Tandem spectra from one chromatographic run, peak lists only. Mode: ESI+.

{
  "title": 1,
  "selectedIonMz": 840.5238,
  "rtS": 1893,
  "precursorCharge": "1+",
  "productMz": [822.5383,655.6117,753.4702,804.4709,207.8714,633.6511,742.6852,797.5023,699.7715,740.5612,781.4485,663.4065,341.3513,449.4083,796.5751,786.5497,720.5649,761.4736],
  "ab": [100,49,28,24,18,17,14,13,12,10,9,8,7,6,6,5,5,5]
}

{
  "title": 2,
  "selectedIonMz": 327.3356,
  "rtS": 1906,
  "productMz": [98.9840,174.9920,164.9202,233.0367,184.8874,215.0674,95.0854,106.8456,167.1165,189.9921,123.1167,117.0439,187.1674],
  "ab": [100,31,19,9,6,6,5,5,5,4,4,4,4]
}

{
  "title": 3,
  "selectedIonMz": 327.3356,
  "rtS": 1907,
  "productMz": [250.9446,309.2614,281.1868,268.1009,253.1585,211.0866,175.0540,267.0296,283.2400,221.1763,310.2993,299.3004,285.1494,213.1584,239.2574,269.0692,263.3038,133.0520],
  "ab": [100,21,20,7,6,6,5,5,5,5,4,4,3,2,2,2,2,2]
}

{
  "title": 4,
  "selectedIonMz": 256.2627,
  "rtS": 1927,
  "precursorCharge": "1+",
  "productMz": [238.2870,102.0823,239.1972,221.1759,220.1188,116.1383,210.1692,125.1110,166.2006,55.0819,182.1158,138.1437,200.0753,141.0708,151.1225,129.1368,80.9699,153.1263],
  "ab": [100,49,40,32,19,18,16,16,15,13,10,10,9,8,5,5,4,4]
}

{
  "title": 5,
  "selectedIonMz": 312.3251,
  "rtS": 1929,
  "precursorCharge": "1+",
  "productMz": [294.2255,295.2569,240.2423,276.3220,224.2353,270.2267,277.2462,228.2303,258.2327,254.0115,253.2271,251.1563,182.9708,284.1216,109.1471,237.9679,97.0184,201.1953],
  "ab": [100,49,24,20,18,18,17,16,12,10,9,8,8,6,6,6,6,5]
}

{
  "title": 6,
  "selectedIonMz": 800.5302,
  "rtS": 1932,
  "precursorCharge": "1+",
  "productMz": [757.4745,782.4814,783.4709,741.5432,659.7125,516.4240,772.7910,758.8901,409.3458,765.2789,718.8507,744.4742,742.4061,414.9826,755.3501,364.4142,510.4623,552.3398],
  "ab": [100,83,69,35,29,21,19,19,18,17,14,14,13,13,13,13,13,12]
}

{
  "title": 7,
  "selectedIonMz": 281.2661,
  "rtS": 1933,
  "productMz": [263.1953,179.2228,245.2053,223.1927,246.2054,121.0848,126.0017,133.0833,192.9952,143.1292],
  "ab": [100,41,33,25,23,17,13,12,9,6]
}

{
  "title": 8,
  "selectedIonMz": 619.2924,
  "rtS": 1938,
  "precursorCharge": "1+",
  "productMz": [117.0097,619.2933,361.1553,417.2175,589.2821,147.0201,305.0928,507.1678,563.2309,533.2206,451.1061,165.0309],
  "ab": [100,80,27,11,11,10,9,8,6,5,5,2]
}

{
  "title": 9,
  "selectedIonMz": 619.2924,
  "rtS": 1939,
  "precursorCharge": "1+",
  "productMz": [589.2792,563.2468,507.1825,417.2101,361.1391,473.3439,533.1916,589.9031],
  "ab": [100,64,14,10,7,5,4,3]
}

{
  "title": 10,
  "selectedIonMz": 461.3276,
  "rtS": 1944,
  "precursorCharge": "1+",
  "productMz": [444.3131,443.3159,322.3182,378.2717,360.2478,208.0544,206.0393,233.0442,266.2986,408.4329],
  "ab": [100,83,35,25,9,7,5,3,3,2]
}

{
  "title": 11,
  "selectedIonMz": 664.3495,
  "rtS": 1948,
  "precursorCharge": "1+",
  "productMz": [619.2135,608.4142,646.5456,579.0897,396.1555,552.4867,647.4518,436.3001,620.1915,606.2244,607.7714,609.3678,309.0338,589.6566,604.4570,580.0350,561.7154,399.3975],
  "ab": [100,37,24,14,12,12,11,8,8,6,6,5,5,4,4,4,4,4]
}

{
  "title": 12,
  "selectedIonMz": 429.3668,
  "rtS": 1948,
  "productMz": [98.9840,208.9525,412.2756,206.0726,346.2289,359.0276,341.0167,318.9211,149.0447,233.0834,170.0964,163.0340,290.2828],
  "ab": [100,44,20,17,15,13,9,6,6,5,5,3,3]
}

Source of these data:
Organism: Mus musculus
MS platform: LTQ Orbitrap Velos
Preparation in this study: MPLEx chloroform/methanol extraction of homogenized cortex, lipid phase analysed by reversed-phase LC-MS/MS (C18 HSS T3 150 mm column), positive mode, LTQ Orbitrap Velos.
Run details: strain: C57BL/6J; treatment: mock (PBS); material: brain cortex; extract: MPLEx chloroform/methanol, lipid phase; time: 1 days; method: LC-MS/MS lipidomics, positive mode, C18 150 mm
Title: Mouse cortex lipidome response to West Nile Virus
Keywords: omics, lipidomics, WNV
Repository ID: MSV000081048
